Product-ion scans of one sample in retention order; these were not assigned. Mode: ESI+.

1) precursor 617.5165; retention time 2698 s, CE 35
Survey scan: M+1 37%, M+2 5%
- 261.018|32
- 317.306|39
- 335.236|37
- 337.364|48
- 339.347|49
- 359.416|40
- 415.447|30
- 487.500|34
- 491.552|61
- 501.372|51
- 505.518|82
- 507.562|64
- 519.475|73
- 525.504|227
- 533.413|63
- 543.581|186
- 547.371|31
- 561.478|56
- 581.492|41
- 599.416|999

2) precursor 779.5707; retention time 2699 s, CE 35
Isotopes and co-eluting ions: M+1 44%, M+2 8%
- 350.377|167
- 490.549|999
- 491.371|156
- 617.364|194
- 639.696|35
- 697.267|40
- 761.349|78

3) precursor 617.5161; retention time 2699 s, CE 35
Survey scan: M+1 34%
- 289.264|36
- 317.272|49
- 335.334|50
- 337.349|83
- 339.373|52
- 363.424|43
- 373.427|47
- 477.358|33
- 491.404|67
- 505.443|84
- 507.451|45
- 519.441|69
- 525.433|253
- 533.558|100
- 543.560|222
- 547.480|58
- 561.479|66
- 581.476|36
- 599.438|999

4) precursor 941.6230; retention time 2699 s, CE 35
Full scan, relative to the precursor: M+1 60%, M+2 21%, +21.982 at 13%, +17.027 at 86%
- 351.204|651
- 419.079|468
- 481.492|115
- 485.540|304
- 497.388|412
- 527.457|131
- 545.498|74
- 550.610|530
- 577.342|343
- 599.462|152
- 617.476|937
- 625.425|676
- 659.065|378
- 663.379|460
- 669.371|950
- 670.541|400
- 681.510|457
- 759.458|162
- 799.421|405
- 803.498|189
- 834.577|143
- 853.415|117
- 878.526|192
- 895.380|299
- 897.670|343
- 906.392|100
- 923.071|758
- 923.881|999

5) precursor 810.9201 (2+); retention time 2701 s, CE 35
- 308.267|35
- 439.242|34
- 456.272|38
- 538.338|32
- 666.054|241
- 679.802|517
- 680.483|437
- 722.341|126
- 723.166|126
- 727.695|106
- 736.337|999
- 736.969|918
- 788.111|341
- 792.768|58
- 793.598|116
- 801.578|43
- 994.342|78
- 995.426|39
- 1065.521|151
- 1066.477|76
- 1164.550|304
- 1165.572|180
- 1166.594|34
- 1221.557|117
- 1222.519|76

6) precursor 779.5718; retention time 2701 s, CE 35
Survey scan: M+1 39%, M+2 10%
- 241.304|45
- 297.271|35
- 350.315|340
- 351.112|157
- 353.062|35
- 369.905|51
- 421.398|79
- 425.301|53
- 437.320|44
- 463.729|53
- 478.250|50
- 481.552|43
- 485.294|45
- 491.395|748
- 599.682|82
- 617.505|999
- 625.462|58
- 639.490|104
- 669.586|68
- 680.713|35
- 681.510|71
- 703.674|76
- 707.424|68
- 725.625|104
- 733.680|55
- 735.515|55
- 743.400|118
- 761.435|216

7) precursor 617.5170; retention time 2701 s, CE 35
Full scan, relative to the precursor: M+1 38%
- 261.240|38
- 275.295|36
- 289.213|44
- 297.297|31
- 335.317|52
- 337.361|64
- 339.396|60
- 345.394|31
- 359.334|31
- 387.452|34
- 447.422|30
- 487.512|35
- 491.352|43
- 505.376|97
- 507.533|60
- 519.441|77
- 525.458|240
- 533.447|72
- 543.442|199
- 547.415|35
- 559.516|31
- 561.534|62
- 581.587|40
- 599.404|999

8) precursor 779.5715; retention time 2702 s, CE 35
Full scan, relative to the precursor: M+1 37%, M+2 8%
- 319.281|161
- 337.155|41
- 339.393|72
- 347.387|47
- 350.412|405
- 351.167|61
- 359.411|45
- 370.976|47
- 424.515|41
- 426.987|70
- 439.676|56
- 445.452|30
- 463.292|32
- 466.935|111
- 479.425|35
- 481.457|83
- 491.328|516
- 503.453|57
- 504.407|142
- 533.121|35
- 617.536|999
- 638.496|92
- 697.621|37
- 717.289|59
- 725.475|148
- 743.342|165
- 761.282|248

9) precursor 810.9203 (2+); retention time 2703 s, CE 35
- 666.092|127
- 679.816|298
- 680.511|236
- 722.629|121
- 727.570|49
- 736.572|999
- 737.375|97
- 788.085|206
- 788.970|33
- 793.076|84
- 794.025|44
- 994.439|36
- 1065.416|74
- 1066.484|47
- 1164.546|161
- 1165.487|101
- 1166.501|34
- 1221.491|77
- 1222.542|38

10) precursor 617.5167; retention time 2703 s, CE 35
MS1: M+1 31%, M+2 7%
- 261.276|36
- 283.223|33
- 317.315|32
- 335.320|63
- 337.382|68
- 339.344|50
- 387.364|34
- 403.299|50
- 431.413|37
- 473.212|37
- 491.297|43
- 505.395|77
- 507.450|33
- 519.486|77
- 525.416|266
- 533.366|94
- 543.493|209
- 547.466|34
- 561.524|81
- 581.522|49
- 599.424|999

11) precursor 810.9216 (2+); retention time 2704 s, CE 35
- 666.073|211
- 679.812|480
- 680.451|401
- 722.656|264
- 727.681|63
- 728.399|38
- 736.314|999
- 736.943|816
- 788.088|304
- 788.891|42
- 793.148|108
- 793.982|78
- 801.627|43
- 994.348|71
- 995.456|38
- 1065.437|125
- 1066.427|53
- 1164.538|284
- 1165.573|169
- 1166.579|37
- 1221.570|138
- 1222.559|51

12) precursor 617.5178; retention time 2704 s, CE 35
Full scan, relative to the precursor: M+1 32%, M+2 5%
- 261.227|33
- 275.322|38
- 335.365|39
- 337.229|70
- 339.375|69
- 491.450|67
- 505.401|67
- 507.490|53
- 519.371|89
- 525.437|230
- 533.399|100
- 543.539|211
- 547.465|41
- 559.458|46
- 561.439|67
- 581.557|35
- 599.478|999

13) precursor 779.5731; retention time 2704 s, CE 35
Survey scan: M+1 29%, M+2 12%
- 350.713|176
- 398.877|33
- 490.653|999
- 491.379|385
- 549.419|65
- 617.560|333
- 638.695|34
- 697.219|30
- 743.470|116
- 761.333|84

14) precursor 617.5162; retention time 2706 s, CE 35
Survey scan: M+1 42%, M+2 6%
- 261.326|43
- 337.344|77
- 339.291|57
- 349.353|37
- 417.425|30
- 461.502|35
- 491.450|64
- 501.386|33
- 505.402|80
- 507.519|40
- 519.480|104
- 525.534|223
- 533.505|73
- 543.414|187
- 547.493|36
- 561.523|73
- 581.466|33
- 599.439|999

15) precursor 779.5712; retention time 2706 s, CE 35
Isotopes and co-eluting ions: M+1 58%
- 229.059|30
- 350.332|179
- 481.400|30
- 490.260|570
- 491.010|999
- 523.540|45
- 617.560|218
- 681.281|35
- 717.311|34
- 725.315|39
- 743.185|65
- 761.423|70

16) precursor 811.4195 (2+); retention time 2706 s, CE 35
- 665.828|36
- 666.534|94
- 680.234|343
- 680.955|98
- 722.799|118
- 728.513|51
- 736.921|999
- 788.303|125
- 788.968|46
- 793.664|69
- 1065.507|42
- 1066.512|50
- 1164.581|74
- 1165.547|136
- 1166.481|51
- 1222.525|50

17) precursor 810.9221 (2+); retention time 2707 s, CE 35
- 308.122|50
- 456.280|39
- 538.366|37
- 626.362|33
- 665.740|122
- 666.468|107
- 679.792|443
- 680.473|408
- 722.340|138
- 723.052|118
- 727.628|75
- 728.557|31
- 736.300|999
- 736.987|867
- 787.798|177
- 788.501|184
- 793.128|152
- 793.991|53
- 994.377|44
- 995.381|38
- 1065.383|122
- 1066.387|79
- 1164.454|256
- 1165.497|153
- 1166.430|41
- 1221.557|139
- 1222.583|74

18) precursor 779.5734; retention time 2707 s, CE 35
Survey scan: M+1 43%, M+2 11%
- 243.008|42
- 319.245|254
- 349.327|44
- 350.391|288
- 351.426|44
- 379.205|62
- 443.173|41
- 450.258|60
- 481.295|118
- 491.426|666
- 521.436|46
- 549.260|94
- 567.305|46
- 594.627|40
- 599.523|46
- 617.485|999
- 638.586|80
- 651.911|122
- 662.338|68
- 667.834|68
- 681.175|88
- 697.515|82
- 707.246|65
- 708.116|40
- 725.490|39
- 729.353|85
- 743.435|135
- 761.279|203

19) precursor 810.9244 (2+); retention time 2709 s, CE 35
- 308.325|31
- 666.076|125
- 680.027|501
- 680.890|48
- 722.539|162
- 727.653|52
- 736.542|999
- 737.408|124
- 787.833|114
- 788.638|96
- 793.231|72
- 801.620|33
- 994.520|30
- 1065.429|80
- 1066.465|54
- 1164.574|170
- 1165.539|108
- 1221.541|68
- 1222.593|49

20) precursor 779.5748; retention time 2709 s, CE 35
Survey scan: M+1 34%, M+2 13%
- 350.679|173
- 445.191|32
- 481.398|31
- 490.588|999
- 491.391|48
- 617.474|160
- 621.600|31
- 638.337|69
- 681.591|41
- 747.986|30
- 761.285|82

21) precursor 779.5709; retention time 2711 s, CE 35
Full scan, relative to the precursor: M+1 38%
- 263.264|154
- 307.879|187
- 337.226|148
- 340.765|196
- 349.318|117
- 350.942|867
- 369.342|169
- 424.000|230
- 425.232|273
- 441.894|319
- 456.454|135
- 491.405|651
- 495.751|131
- 569.435|310
- 606.685|231
- 617.539|999
- 620.345|344
- 638.513|640
- 662.642|148
- 664.410|156
- 681.473|150
- 701.640|194
- 723.564|206
- 735.443|185
- 743.497|348
- 746.953|126
- 760.858|173
- 761.535|497

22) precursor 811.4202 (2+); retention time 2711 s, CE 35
- 665.634|46
- 666.479|133
- 680.225|494
- 681.104|147
- 722.794|111
- 723.488|57
- 728.016|69
- 736.782|999
- 737.583|365
- 788.546|197
- 793.191|60
- 793.870|80
- 802.089|36
- 995.419|38
- 1065.354|40
- 1066.488|60
- 1067.525|31
- 1164.541|108
- 1165.494|194
- 1166.497|81
- 1221.686|44
- 1222.564|84

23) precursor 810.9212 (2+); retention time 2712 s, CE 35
- 666.066|142
- 679.995|539
- 680.869|60
- 722.630|132
- 727.639|35
- 736.548|999
- 737.380|96
- 787.846|101
- 788.536|71
- 793.116|61
- 793.882|31
- 801.619|33
- 994.414|45
- 1065.462|77
- 1066.443|47
- 1164.520|175
- 1165.512|99
- 1221.502|63
- 1222.496|53

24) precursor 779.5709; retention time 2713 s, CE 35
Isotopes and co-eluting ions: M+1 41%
- 315.287|35
- 350.726|110
- 490.572|999
- 491.310|187
- 567.141|38
- 617.409|156
- 638.444|67
- 725.524|43
- 761.284|154

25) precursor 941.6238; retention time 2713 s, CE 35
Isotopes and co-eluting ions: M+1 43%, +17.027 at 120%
- 334.374|112
- 360.119|165
- 383.384|283
- 447.768|314
- 455.195|211
- 483.333|101
- 503.261|215
- 511.307|135
- 519.283|520
- 545.079|200
- 553.006|238
- 603.665|280
- 605.109|383
- 609.266|394
- 681.700|211
- 702.883|499
- 731.376|554
- 759.635|158
- 761.544|492
- 778.916|999
- 779.661|264

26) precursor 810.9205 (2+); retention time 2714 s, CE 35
- 665.947|83
- 666.648|70
- 679.981|532
- 680.959|52
- 722.587|135
- 727.660|44
- 736.538|999
- 737.487|130
- 787.824|106
- 788.701|89
- 793.106|80
- 794.006|36
- 801.461|45
- 994.394|49
- 1065.471|82
- 1066.471|32
- 1164.468|148
- 1165.573|97
- 1221.423|66
- 1222.429|51

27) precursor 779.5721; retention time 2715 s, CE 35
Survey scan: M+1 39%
- 319.200|155
- 323.885|115
- 327.265|99
- 350.207|999
- 407.145|78
- 445.401|114
- 467.528|51
- 491.430|306
- 504.386|190
- 531.403|116
- 551.603|151
- 567.265|77
- 573.035|55
- 596.495|96
- 599.423|64
- 606.319|64
- 617.532|486
- 638.355|465
- 655.819|105
- 661.485|72
- 695.333|119
- 725.862|72
- 727.541|132
- 733.149|180
- 735.514|545
- 743.372|105
- 761.617|255
- 763.462|195

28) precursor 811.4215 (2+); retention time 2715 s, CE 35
- 666.197|137
- 666.980|35
- 679.838|112
- 680.498|416
- 722.946|139
- 723.808|38
- 728.232|32
- 736.428|218
- 737.038|999
- 737.855|83
- 788.464|187
- 793.647|91
- 802.016|57
- 1065.417|37
- 1066.497|73
- 1164.480|67
- 1165.553|185
- 1166.646|45
- 1222.465|93

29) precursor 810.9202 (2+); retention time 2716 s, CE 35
- 308.246|50
- 456.314|34
- 665.811|124
- 666.439|105
- 679.788|533
- 680.484|430
- 722.629|216
- 727.618|83
- 736.280|999
- 736.971|807
- 788.091|300
- 788.935|39
- 793.472|131
- 801.646|44
- 994.398|57
- 995.500|31
- 1065.471|130
- 1066.479|45
- 1164.507|291
- 1165.547|137
- 1166.469|48
- 1221.463|130
- 1222.449|66

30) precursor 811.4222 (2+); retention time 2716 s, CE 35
- 665.839|43
- 666.541|87
- 680.270|431
- 680.991|106
- 723.006|134
- 736.925|999
- 737.942|32
- 788.534|245
- 793.336|44
- 794.061|54
- 802.070|35
- 1066.463|66
- 1164.537|66
- 1165.561|131
- 1166.556|53
- 1222.492|60

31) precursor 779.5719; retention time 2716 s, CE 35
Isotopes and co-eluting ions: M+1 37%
- 319.342|721
- 320.185|168
- 351.341|172
- 389.671|145
- 396.279|131
- 442.242|156
- 491.362|905
- 493.324|240
- 501.256|140
- 547.488|153
- 551.348|279
- 570.296|119
- 606.424|432
- 615.306|156
- 617.480|999
- 618.213|202
- 620.312|235
- 637.456|206
- 638.392|819
- 659.737|177
- 666.357|176
- 677.886|167
- 697.738|196
- 727.231|162
- 736.884|386
- 747.435|346
- 751.762|180
- 761.627|471

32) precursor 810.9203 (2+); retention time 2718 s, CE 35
- 308.255|34
- 666.109|139
- 680.057|519
- 680.958|60
- 722.616|148
- 728.272|44
- 736.506|999
- 737.404|97
- 788.132|195
- 793.608|53
- 994.457|45
- 1065.405|90
- 1066.481|41
- 1164.506|179
- 1165.508|117
- 1221.602|66
- 1222.522|55

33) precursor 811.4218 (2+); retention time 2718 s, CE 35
- 666.683|128
- 680.221|564
- 680.902|195
- 723.057|156
- 727.813|42
- 728.441|33
- 736.788|999
- 737.507|320
- 788.528|229
- 789.479|32
- 793.596|95
- 794.339|47
- 802.248|66
- 994.398|37
- 995.593|31
- 1065.391|42
- 1066.470|75
- 1164.499|98
- 1165.490|240
- 1166.558|100
- 1221.629|31
- 1222.592|103
- 1223.583|32

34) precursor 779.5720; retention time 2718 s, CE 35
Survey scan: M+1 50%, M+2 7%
- 320.770|143
- 344.352|91
- 350.378|348
- 391.276|99
- 409.801|188
- 467.665|113
- 491.445|991
- 508.529|96
- 517.580|105
- 525.705|116
- 551.507|169
- 604.512|149
- 617.633|999
- 620.570|101
- 637.260|94
- 638.244|360
- 659.582|102
- 661.404|137
- 688.964|92
- 697.119|177
- 734.438|181
- 743.758|297
- 744.593|244
- 745.462|97
- 747.293|104
- 758.051|116
- 759.656|99
- 761.299|526

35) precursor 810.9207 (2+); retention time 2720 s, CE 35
- 308.270|47
- 538.355|33
- 666.154|132
- 667.023|47
- 680.056|795
- 680.864|98
- 722.306|74
- 723.090|103
- 727.592|34
- 728.490|38
- 736.248|999
- 737.048|836
- 788.043|318
- 793.118|117
- 793.765|31
- 801.639|44
- 994.407|73
- 1065.387|110
- 1066.532|71
- 1164.435|202
- 1165.561|127
- 1166.458|51
- 1221.534|79
- 1222.434|67

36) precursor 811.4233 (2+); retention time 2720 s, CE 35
- 666.262|110
- 667.077|31
- 679.810|82
- 680.473|439
- 681.446|41
- 723.073|151
- 736.388|230
- 737.042|999
- 737.941|39
- 788.316|138
- 789.004|59
- 793.689|104
- 802.506|34
- 994.378|31
- 995.517|46
- 1066.466|62
- 1164.556|64
- 1165.545|147
- 1166.503|61
- 1222.498|67

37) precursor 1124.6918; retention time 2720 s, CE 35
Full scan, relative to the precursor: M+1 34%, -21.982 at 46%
- 995.539|55
- 1038.602|35
- 1066.494|999
- 1096.607|36
- 1105.948|45
- 1106.626|212

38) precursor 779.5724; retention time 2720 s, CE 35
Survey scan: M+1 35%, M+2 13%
- 311.163|57
- 326.007|85
- 347.876|94
- 356.911|76
- 456.018|63
- 474.241|130
- 491.361|358
- 508.191|85
- 509.512|121
- 519.698|86
- 588.705|131
- 605.560|65
- 617.570|999
- 631.705|60
- 638.586|258
- 647.336|62
- 659.499|121
- 679.469|75
- 697.323|232
- 700.634|89
- 701.426|72
- 728.561|248
- 735.461|156
- 743.571|92
- 751.247|69
- 761.419|489
- 762.241|82
- 763.409|80

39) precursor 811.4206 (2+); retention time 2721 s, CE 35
- 308.181|33
- 665.885|40
- 666.545|102
- 680.411|637
- 681.473|35
- 722.849|127
- 728.155|56
- 736.833|999
- 737.535|247
- 788.368|166
- 789.024|75
- 793.603|107
- 794.527|35
- 801.916|33
- 995.512|32
- 1065.327|30
- 1066.445|84
- 1164.533|73
- 1165.510|186
- 1166.597|65
- 1221.624|32
- 1222.581|72

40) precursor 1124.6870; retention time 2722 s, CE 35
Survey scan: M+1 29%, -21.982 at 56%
- 995.598|66
- 1038.681|38
- 1065.693|200
- 1066.611|999
- 1067.525|36
- 1096.612|43
- 1105.830|31
- 1106.633|262

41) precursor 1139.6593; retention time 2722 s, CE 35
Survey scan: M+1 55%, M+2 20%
- 1010.482|43
- 1081.584|999
- 1121.577|414

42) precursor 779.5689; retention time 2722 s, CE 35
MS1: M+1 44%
- 230.162|30
- 285.720|33
- 319.316|45
- 320.365|45
- 350.816|72
- 407.376|46
- 490.692|999
- 491.515|133
- 533.503|33
- 553.747|78
- 555.651|39
- 617.639|211
- 638.509|43
- 697.387|93
- 722.745|42
- 730.443|32
- 733.469|30
- 735.288|40
- 747.422|60
- 761.415|161

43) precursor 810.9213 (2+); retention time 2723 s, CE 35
- 666.022|146
- 680.037|487
- 680.894|60
- 722.624|109
- 727.651|65
- 736.540|999
- 737.398|114
- 787.742|110
- 788.416|84
- 793.209|77
- 794.042|52
- 994.419|46
- 1065.464|96
- 1066.501|31
- 1164.513|193
- 1165.513|117
- 1221.555|82
- 1222.537|50

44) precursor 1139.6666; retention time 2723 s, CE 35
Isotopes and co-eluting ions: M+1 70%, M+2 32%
- 1010.565|45
- 1053.549|33
- 1081.536|999
- 1082.614|31
- 1121.545|399

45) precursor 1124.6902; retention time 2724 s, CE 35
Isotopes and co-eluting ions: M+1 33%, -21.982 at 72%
- 994.618|33
- 995.571|57
- 1038.659|34
- 1065.654|335
- 1066.634|999
- 1067.561|31
- 1096.659|38
- 1105.672|81
- 1106.627|265

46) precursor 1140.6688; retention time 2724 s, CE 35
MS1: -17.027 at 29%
- 1010.464|35
- 1011.516|40
- 1081.560|912
- 1082.569|999
- 1121.552|274
- 1122.573|422

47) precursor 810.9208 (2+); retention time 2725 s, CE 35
- 308.212|33
- 456.246|36
- 538.208|33
- 665.899|251
- 666.614|102
- 670.831|30
- 671.609|46
- 679.820|547
- 680.433|389
- 722.339|161
- 723.031|212
- 727.440|31
- 728.056|43
- 736.286|999
- 736.998|974
- 788.060|286
- 793.192|137
- 793.934|69
- 801.617|41
- 994.507|89
- 995.485|49
- 1065.476|153
- 1066.539|79
- 1164.476|314
- 1165.600|220
- 1166.515|62
- 1221.473|132
- 1222.490|98

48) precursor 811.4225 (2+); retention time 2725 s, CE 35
- 666.360|109
- 680.408|493
- 681.418|34
- 723.240|109
- 728.042|54
- 736.955|999
- 788.521|197
- 793.667|60
- 1065.511|41
- 1066.521|56
- 1164.526|63
- 1165.535|142
- 1166.538|52
- 1222.520|59

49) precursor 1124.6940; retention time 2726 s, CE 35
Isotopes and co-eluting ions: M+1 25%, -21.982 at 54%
- 995.603|59
- 1038.640|31
- 1065.595|177
- 1066.603|999
- 1067.618|41
- 1096.587|31
- 1105.845|59
- 1106.659|205

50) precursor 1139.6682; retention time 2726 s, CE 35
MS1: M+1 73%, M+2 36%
- 1010.559|41
- 1081.515|999
- 1082.649|34
- 1121.585|374

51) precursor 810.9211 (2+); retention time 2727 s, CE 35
- 439.250|33
- 538.357|31
- 665.953|150
- 666.558|74
- 679.840|486
- 680.464|419
- 722.552|192
- 727.717|103
- 736.373|999
- 737.000|646
- 788.086|312
- 788.984|50
- 793.276|173
- 793.995|52
- 801.624|70
- 994.457|54
- 1065.399|118
- 1066.479|71
- 1164.486|302
- 1165.466|174
- 1221.551|113
- 1222.582|86

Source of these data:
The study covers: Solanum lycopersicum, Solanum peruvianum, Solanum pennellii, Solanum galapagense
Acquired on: LTQ-FT (Thermo Fisher Scientific)
Sample: tissue: fruit; cultivar: LA1589; organism: Solanum pimpinellifolium
Project: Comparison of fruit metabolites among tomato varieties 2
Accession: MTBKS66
